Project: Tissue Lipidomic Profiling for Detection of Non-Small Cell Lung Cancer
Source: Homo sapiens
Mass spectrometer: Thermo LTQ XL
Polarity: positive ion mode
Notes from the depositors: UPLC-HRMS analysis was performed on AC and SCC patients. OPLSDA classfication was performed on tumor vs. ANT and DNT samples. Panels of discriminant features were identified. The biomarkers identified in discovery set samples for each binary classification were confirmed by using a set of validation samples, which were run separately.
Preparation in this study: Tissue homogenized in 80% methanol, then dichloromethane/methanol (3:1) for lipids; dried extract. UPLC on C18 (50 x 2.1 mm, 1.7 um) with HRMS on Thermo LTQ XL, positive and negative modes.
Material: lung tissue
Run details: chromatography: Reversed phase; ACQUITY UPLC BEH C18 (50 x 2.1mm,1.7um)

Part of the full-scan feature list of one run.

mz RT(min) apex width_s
204.123 0.43 2.3e8 11
162.113 0.43 1.5e8 8
729.414 0.43 1.3e7 4
547.107 0.43 9.4e6 6
358.201 0.47 2.1e7 11
104.107 0.49 3.2e8 13
137.046 0.49 4.6e7 13
140.068 0.49 4.5e7 8
221.186 0.49 3.8e7 6
162.149 0.49 3.0e7 11
169.986 0.49 2.1e7 8
159.028 0.49 1.8e7 8
453.209 0.49 1.0e7 10
275.212 0.51 4.7e7 13
156.042 0.51 4.4e7 9
135.003 0.51 1.7e7 7
176.066 0.51 1.3e7 7
185.960 0.51 9.7e6 7
132.102 0.53 3.7e7 11
218.211 0.53 1.6e7 10
116.071 0.53 1.5e7 15
166.086 0.53 1.4e7 17
235.180 0.53 1.2e7 13
123.055 0.55 2.1e7 13
120.081 0.55 9.3e6 15
425.136 0.56 1.7e8 10
118.086 0.56 3.5e7 18
246.243 0.56 2.1e7 12
409.162 0.58 4.9e7 10
356.256 0.58 1.7e7 11
119.085 0.58 9.2e6 5
453.167 0.60 2.5e8 11
387.180 0.60 1.0e8 12
437.193 0.60 6.8e7 10
384.308 0.60 4.7e7 10
340.282 0.60 4.4e7 10
404.207 0.60 3.4e7 11
428.334 0.60 2.4e7 11
385.359 0.60 1.6e7 8
444.308 0.60 1.4e7 10
432.238 0.62 7.1e7 11
400.282 0.62 2.1e7 10
406.352 0.62 2.0e7 12
175.119 0.62 1.5e7 32
414.215 0.62 1.2e7 10
274.274 0.64 2.0e9 12
318.300 0.64 3.5e8 11
415.211 0.64 2.0e8 11
362.326 0.64 1.1e8 11
304.300 0.64 1.9e7 10
290.269 0.64 1.4e7 15
393.286 0.64 9.5e6 12
230.248 0.68 1.2e8 12
644.451 0.68 1.2e7 9
286.310 0.68 9.4e6 10
272.258 0.71 3.8e7 11
460.269 0.71 1.5e7 12
370.295 0.71 1.4e7 10
294.243 0.71 1.3e7 12
390.357 0.73 1.9e7 10
302.305 0.75 2.1e8 10
346.331 0.75 8.1e7 11
553.313 0.75 1.2e7 8
280.263 0.77 3.2e7 17
334.214 0.77 2.4e7 10
318.240 0.77 2.2e7 11
320.256 0.77 1.8e7 15
336.230 0.77 1.6e7 13
278.248 0.77 1.4e7 14
254.248 0.77 9.4e6 11
296.258 0.79 6.5e7 13
372.311 0.79 2.9e7 11
465.261 0.79 1.6e7 10
509.287 0.79 1.5e7 10
532.384 0.79 1.4e7 11
444.332 0.81 3.3e7 9
400.306 0.81 2.6e7 11
488.358 0.81 2.3e7 10
421.235 0.81 1.2e7 9
449.287 0.81 9.6e6 10
526.293 0.83 1.8e7 11
544.340 0.85 6.7e7 10
442.352 0.85 2.1e7 10
416.337 0.85 1.7e7 11
184.073 0.85 1.5e7 38
356.279 0.85 1.3e7 10
448.342 0.85 1.2e7 11
502.293 0.87 1.9e8 10
520.340 0.87 5.2e7 10
424.342 0.87 4.8e7 13
398.326 0.87 3.3e7 13
298.274 0.87 2.8e7 15
361.273 0.87 1.4e7 10
284.295 0.87 1.2e7 15
524.275 0.87 1.0e7 10
284.331 0.90 1.9e7 10
478.293 0.90 1.6e7 11
530.288 0.90 1.4e7 10
418.389 0.90 1.1e7 12
300.290 0.93 1.9e8 13
282.279 0.93 1.5e8 15
330.336 0.93 1.3e8 12
298.347 0.93 6.3e7 11
374.363 0.93 4.8e7 11
528.308 0.93 1.2e7 13
400.378 0.95 2.2e7 12
339.289 0.97 1.3e7 17
400.342 0.99 2.9e8 11
356.352 0.99 5.2e7 13
550.446 0.99 4.2e7 11
666.397 0.99 1.0e7 13
610.371 1.01 2.3e7 10
485.289 1.01 1.8e7 10
426.358 1.03 1.5e8 12
650.402 1.03 2.0e7 16
342.336 1.03 1.4e7 9
502.316 1.03 1.3e7 10
718.428 1.03 9.5e6 17
676.417 1.05 1.1e7 13
496.340 1.07 3.3e8 11
530.324 1.07 3.6e7 11
452.373 1.07 2.3e7 11
444.368 1.07 2.0e7 11
580.360 1.07 1.4e7 19
594.376 1.09 8.1e7 12
522.355 1.09 6.7e7 11
352.321 1.09 3.1e7 16
480.308 1.12 4.6e7 13
636.386 1.12 4.0e7 12
454.292 1.12 3.1e7 11
620.392 1.16 3.1e7 16
646.407 1.16 1.6e7 12
662.402 1.16 1.1e7 19
414.357 1.16 9.6e6 12
578.381 1.17 1.4e7 17
480.344 1.19 2.2e7 11
601.334 1.23 2.0e7 12
660.423 1.23 2.0e7 13
636.423 1.23 1.7e7 16
482.360 1.25 3.1e7 12
583.324 1.25 2.7e7 13
402.394 1.25 1.8e7 11
263.237 1.25 1.7e7 12
312.362 1.25 1.1e7 10
559.519 1.25 9.5e6 12
326.378 1.27 1.5e8 11
280.263 1.27 1.4e8 12
358.367 1.27 4.6e7 13
526.314 1.27 2.6e7 13
438.297 1.29 4.1e7 11
536.334 1.29 2.0e7 14
533.431 1.29 9.2e6 12
662.438 1.31 1.3e7 14
580.397 1.31 1.3e7 14
508.376 1.31 1.2e7 11
650.438 1.35 3.0e7 12
606.412 1.35 2.0e7 12
562.350 1.35 1.4e7 13
464.313 1.35 1.4e7 11
578.345 1.35 1.3e7 21
428.373 1.38 2.1e8 14
878.538 1.38 1.8e7 22
676.454 1.38 1.6e7 17
678.433 1.38 1.5e7 13
686.438 1.38 1.3e7 13
860.527 1.38 1.2e7 24
648.423 1.38 1.0e7 36
454.389 1.40 3.9e7 15
638.402 1.40 1.5e7 10
354.336 1.40 1.4e7 11
564.366 1.40 1.3e7 12
862.542 1.40 1.3e7 29
347.294 1.42 1.0e7 7
256.263 1.45 8.5e7 11
480.404 1.49 1.8e7 11
524.371 1.51 2.6e8 12
700.454 1.51 9.8e6 15
622.407 1.53 5.3e7 15
372.347 1.53 1.1e7 13
282.279 1.60 5.1e8 17
563.550 1.60 4.5e7 14
265.252 1.60 1.1e7 15
482.324 1.63 1.5e8 13
664.418 1.63 2.6e7 12
804.537 1.63 1.2e7 16
674.438 1.65 1.0e7 11
580.360 1.67 1.4e7 16
508.376 1.69 1.0e7 12
688.454 1.71 1.6e7 13
510.392 1.80 2.1e7 12
466.329 1.84 1.2e8 13
828.537 1.84 2.2e7 23
564.366 1.84 1.3e7 17
678.470 1.93 1.5e7 18
468.346 1.93 1.0e7 16
456.404 1.95 2.4e7 18
482.420 1.97 9.3e6 17
830.552 2.03 1.5e7 57
714.470 2.03 9.3e6 12
906.569 2.06 1.5e7 39
